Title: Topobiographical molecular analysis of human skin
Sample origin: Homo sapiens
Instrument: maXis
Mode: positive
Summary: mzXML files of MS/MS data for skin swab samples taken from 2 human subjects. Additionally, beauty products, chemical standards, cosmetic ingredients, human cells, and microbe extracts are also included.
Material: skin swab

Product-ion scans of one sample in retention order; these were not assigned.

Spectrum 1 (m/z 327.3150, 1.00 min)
97.098 [3]
109.100 [3]
111.115 [3]
123.113 [2]
153.123 [2]
159.134 [3]
196.178 [2]
215.197 [3]
247.241 [2]
249.257 [3]
267.266 [9]
268.272 [3]
285.277 [100]
286.281 [14]
287.283 [4]
303.288 [16]
304.291 [6]
305.291 [2]

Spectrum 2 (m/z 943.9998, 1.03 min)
267.125 [7]
377.076 [7]
392.031 [7]
496.815 [7]
558.723 [7]
689.974 [7]
711.467 [7]
774.867 [7]
778.906 [9]
943.989 [100]

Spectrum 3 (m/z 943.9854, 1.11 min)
209.073 [8]
225.064 [7]
228.123 [8]
244.089 [8]
309.241 [9]
321.007 [9]
557.910 [9]
705.973 [9]
943.990 [100]

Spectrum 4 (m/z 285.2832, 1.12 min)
97.101 [39]
103.075 [100]
117.088 [83]
121.099 [36]
125.095 [61]
131.105 [31]
135.117 [34]
139.111 [82]
149.130 [32]
153.126 [35]
163.144 [51]
173.153 [33]
187.168 [43]
201.183 [50]
215.201 [37]
229.216 [33]
243.229 [43]
247.239 [31]

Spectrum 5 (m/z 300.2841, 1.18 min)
93.075 [4]
103.075 [15]
109.101 [8]
117.092 [6]
135.116 [5]
145.119 [6]
177.096 [7]
234.893 [5]
239.235 [12]
240.236 [8]
241.240 [5]
253.256 [5]
257.245 [100]
258.250 [49]
259.251 [9]
275.257 [27]
276.267 [9]
285.276 [15]

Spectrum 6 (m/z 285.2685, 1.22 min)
101.054 [46]
103.075 [83]
115.072 [45]
117.090 [48]
125.096 [76]
131.104 [50]
135.114 [93]
137.132 [57]
159.134 [49]
160.139 [46]
177.150 [49]
187.166 [100]
195.172 [100]
201.182 [96]
229.215 [69]
247.239 [83]
265.251 [59]
267.266 [45]

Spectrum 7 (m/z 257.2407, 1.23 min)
97.066 [22]
103.073 [46]
111.116 [31]
117.090 [100]
121.098 [23]
125.097 [29]
131.106 [31]
135.114 [23]
137.130 [22]
139.110 [34]
145.123 [30]
149.132 [33]
153.124 [29]
159.139 [24]
167.143 [26]
173.151 [39]
201.187 [37]
215.205 [32]

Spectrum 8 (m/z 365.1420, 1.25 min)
156.080 [100]
166.081 [79]
187.113 [92]
228.118 [92]
229.037 [79]
243.099 [67]
283.139 [83]
299.178 [79]
302.088 [79]
305.241 [92]
315.192 [92]
319.925 [79]
336.391 [92]

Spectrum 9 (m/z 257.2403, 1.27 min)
97.064 [22]
101.058 [25]
103.074 [100]
107.083 [26]
109.100 [50]
111.078 [22]
117.090 [46]
123.118 [29]
125.096 [54]
135.116 [62]
139.111 [32]
150.133 [21]
153.126 [34]
157.125 [24]
173.153 [37]
187.167 [26]
219.209 [24]
237.221 [40]

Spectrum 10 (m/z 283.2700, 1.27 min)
97.100 [46]
103.074 [100]
109.101 [39]
117.092 [47]
125.094 [36]
129.090 [43]
139.110 [44]
149.130 [61]
153.125 [95]
157.122 [37]
163.146 [36]
167.137 [40]
173.156 [57]
187.167 [42]
191.174 [42]
199.167 [44]
201.184 [53]
209.183 [43]

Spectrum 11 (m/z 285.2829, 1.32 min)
103.075 [78]
109.099 [51]
117.089 [100]
121.101 [55]
125.095 [50]
131.104 [44]
135.113 [51]
139.111 [81]
149.134 [77]
153.125 [58]
159.136 [49]
167.143 [63]
173.151 [47]
187.166 [81]
201.184 [80]
215.198 [67]
229.214 [54]
265.252 [43]

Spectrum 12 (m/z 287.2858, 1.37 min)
95.085 [8]
99.078 [6]
103.072 [27]
107.086 [7]
111.079 [8]
115.076 [6]
131.107 [7]
135.114 [12]
139.111 [13]
181.154 [7]
187.168 [12]
191.180 [6]
201.183 [13]
215.196 [7]
229.214 [9]
243.225 [6]
285.277 [100]
287.282 [10]
